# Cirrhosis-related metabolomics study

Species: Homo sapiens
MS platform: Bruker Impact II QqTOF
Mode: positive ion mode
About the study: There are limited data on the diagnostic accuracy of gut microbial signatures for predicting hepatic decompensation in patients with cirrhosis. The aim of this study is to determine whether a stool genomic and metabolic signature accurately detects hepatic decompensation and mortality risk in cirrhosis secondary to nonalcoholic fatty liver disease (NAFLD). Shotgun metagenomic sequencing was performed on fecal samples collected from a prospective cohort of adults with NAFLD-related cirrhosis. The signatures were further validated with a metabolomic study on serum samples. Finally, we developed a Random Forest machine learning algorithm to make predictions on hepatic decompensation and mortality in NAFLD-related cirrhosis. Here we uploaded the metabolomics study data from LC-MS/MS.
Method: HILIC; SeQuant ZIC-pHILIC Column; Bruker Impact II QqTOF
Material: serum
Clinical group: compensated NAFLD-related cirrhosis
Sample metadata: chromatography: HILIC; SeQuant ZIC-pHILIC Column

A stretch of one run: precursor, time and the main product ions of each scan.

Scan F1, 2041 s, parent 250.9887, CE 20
196.9661 / 52
223.9760 / 100
241.9865 / 74
250.9869 / 38

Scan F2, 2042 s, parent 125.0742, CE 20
125.0704 / 100

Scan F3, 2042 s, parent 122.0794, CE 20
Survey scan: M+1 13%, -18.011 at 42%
79.0537 / 100

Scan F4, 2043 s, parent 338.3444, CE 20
90.0552 / 100
338.3416 / 70

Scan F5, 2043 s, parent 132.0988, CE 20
86.0964 / 100

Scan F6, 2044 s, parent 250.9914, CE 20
196.9658 / 78
223.9758 / 100
241.9869 / 97
250.9877 / 57

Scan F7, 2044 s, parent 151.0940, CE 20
95.0604 / 100

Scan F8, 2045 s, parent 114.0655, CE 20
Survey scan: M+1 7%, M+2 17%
70.0652 / 100
114.0662 / 72

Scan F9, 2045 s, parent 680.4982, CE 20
607.3925 / 21
608.3974 / 8
663.4529 / 100
664.4564 / 57
665.4603 / 13

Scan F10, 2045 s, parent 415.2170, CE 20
119.0852 / 100

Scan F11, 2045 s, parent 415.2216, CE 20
119.0850 / 100
135.0810 / 28

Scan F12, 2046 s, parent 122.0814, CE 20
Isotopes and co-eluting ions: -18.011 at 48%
122.0962 / 100

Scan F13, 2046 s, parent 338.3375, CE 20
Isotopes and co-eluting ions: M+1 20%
90.0547 / 72
338.3390 / 100

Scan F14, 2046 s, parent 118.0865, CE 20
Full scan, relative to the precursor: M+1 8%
70.0646 / 16
72.0807 / 100

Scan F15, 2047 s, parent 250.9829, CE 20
196.9645 / 65
223.9756 / 100
241.9882 / 69

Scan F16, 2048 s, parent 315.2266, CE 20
91.0545 / 100
149.0225 / 31

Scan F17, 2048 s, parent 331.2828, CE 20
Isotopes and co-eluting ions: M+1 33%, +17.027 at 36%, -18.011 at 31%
91.0544 / 100
149.0240 / 61

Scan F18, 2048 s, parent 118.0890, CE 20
72.0806 / 100

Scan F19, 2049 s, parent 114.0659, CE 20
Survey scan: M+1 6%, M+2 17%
70.0651 / 79
114.0659 / 100

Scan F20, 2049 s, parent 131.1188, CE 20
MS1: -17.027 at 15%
86.0966 / 100

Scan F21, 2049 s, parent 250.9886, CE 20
196.9657 / 76
223.9759 / 100
241.9859 / 98
250.9882 / 51

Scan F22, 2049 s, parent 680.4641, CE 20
607.3937 / 22
608.3867 / 11
663.4533 / 100
664.4579 / 55
665.4612 / 15

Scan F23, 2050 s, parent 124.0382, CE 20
122.0973 / 100

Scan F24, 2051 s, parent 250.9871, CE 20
196.9656 / 78
223.9762 / 100
241.9881 / 76
250.9866 / 46

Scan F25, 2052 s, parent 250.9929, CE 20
196.9646 / 64
223.9760 / 100
241.9876 / 94

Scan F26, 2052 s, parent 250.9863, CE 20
196.9658 / 56
223.9762 / 96
241.9863 / 100
250.9888 / 43

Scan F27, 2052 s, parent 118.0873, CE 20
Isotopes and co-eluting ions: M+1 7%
72.0807 / 100

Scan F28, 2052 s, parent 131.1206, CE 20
86.0962 / 100
131.1176 / 20

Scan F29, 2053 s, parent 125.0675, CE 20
84.0449 / 100

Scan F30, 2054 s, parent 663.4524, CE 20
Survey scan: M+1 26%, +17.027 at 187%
663.4568 / 100

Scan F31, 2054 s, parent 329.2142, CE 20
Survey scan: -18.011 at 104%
91.0543 / 100

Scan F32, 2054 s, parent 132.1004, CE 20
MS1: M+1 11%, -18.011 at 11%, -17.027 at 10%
86.0964 / 100

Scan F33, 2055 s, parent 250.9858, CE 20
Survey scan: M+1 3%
196.9649 / 71
223.9758 / 100
241.9870 / 86
250.9870 / 50

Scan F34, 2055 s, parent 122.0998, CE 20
122.0964 / 100

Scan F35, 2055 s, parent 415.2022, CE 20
119.0851 / 100

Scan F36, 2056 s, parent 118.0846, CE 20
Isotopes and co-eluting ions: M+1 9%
72.0808 / 100

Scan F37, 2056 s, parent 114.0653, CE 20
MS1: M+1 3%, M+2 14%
70.0652 / 96
114.0662 / 100

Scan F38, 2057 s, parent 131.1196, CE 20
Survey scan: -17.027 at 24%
86.0964 / 100

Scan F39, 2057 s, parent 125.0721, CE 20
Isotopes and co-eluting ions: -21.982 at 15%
84.0444 / 65
125.0718 / 100

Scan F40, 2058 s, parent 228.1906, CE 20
67.0538 / 56
81.0699 / 38
95.0854 / 100

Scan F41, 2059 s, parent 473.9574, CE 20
473.9557 / 100

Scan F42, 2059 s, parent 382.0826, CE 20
132.1012 / 100

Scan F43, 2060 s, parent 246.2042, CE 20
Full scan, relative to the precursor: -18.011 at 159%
246.2072 / 100

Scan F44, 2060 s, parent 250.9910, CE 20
196.9659 / 52
223.9770 / 100
241.9871 / 80
250.9883 / 35

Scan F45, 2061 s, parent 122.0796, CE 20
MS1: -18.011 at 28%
122.0965 / 100

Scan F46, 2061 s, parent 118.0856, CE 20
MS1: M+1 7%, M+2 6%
72.0804 / 100

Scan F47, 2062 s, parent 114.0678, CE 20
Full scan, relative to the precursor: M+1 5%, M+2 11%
70.0656 / 79
114.0661 / 100

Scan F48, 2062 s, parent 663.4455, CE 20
663.4545 / 100

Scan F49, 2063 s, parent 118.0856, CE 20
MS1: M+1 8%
72.0811 / 100

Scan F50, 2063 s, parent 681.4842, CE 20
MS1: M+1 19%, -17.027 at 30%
607.3922 / 19
608.3958 / 10
663.4546 / 100
664.4602 / 52
665.4601 / 14

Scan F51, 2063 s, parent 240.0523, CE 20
160.0964 / 100

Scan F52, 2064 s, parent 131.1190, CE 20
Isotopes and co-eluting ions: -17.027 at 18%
86.0966 / 100

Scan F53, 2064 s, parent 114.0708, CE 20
70.0646 / 100

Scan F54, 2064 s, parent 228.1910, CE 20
67.0543 / 46
95.0851 / 100

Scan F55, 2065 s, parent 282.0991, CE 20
73.0285 / 61
282.0999 / 100

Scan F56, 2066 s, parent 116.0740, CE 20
70.0652 / 26
72.0809 / 100
114.0653 / 18

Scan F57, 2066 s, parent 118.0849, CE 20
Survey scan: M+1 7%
72.0809 / 100

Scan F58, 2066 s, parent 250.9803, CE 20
196.9662 / 47
223.9760 / 100
241.9867 / 73

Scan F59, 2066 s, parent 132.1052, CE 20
86.0966 / 100

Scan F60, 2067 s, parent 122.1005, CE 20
122.0964 / 100
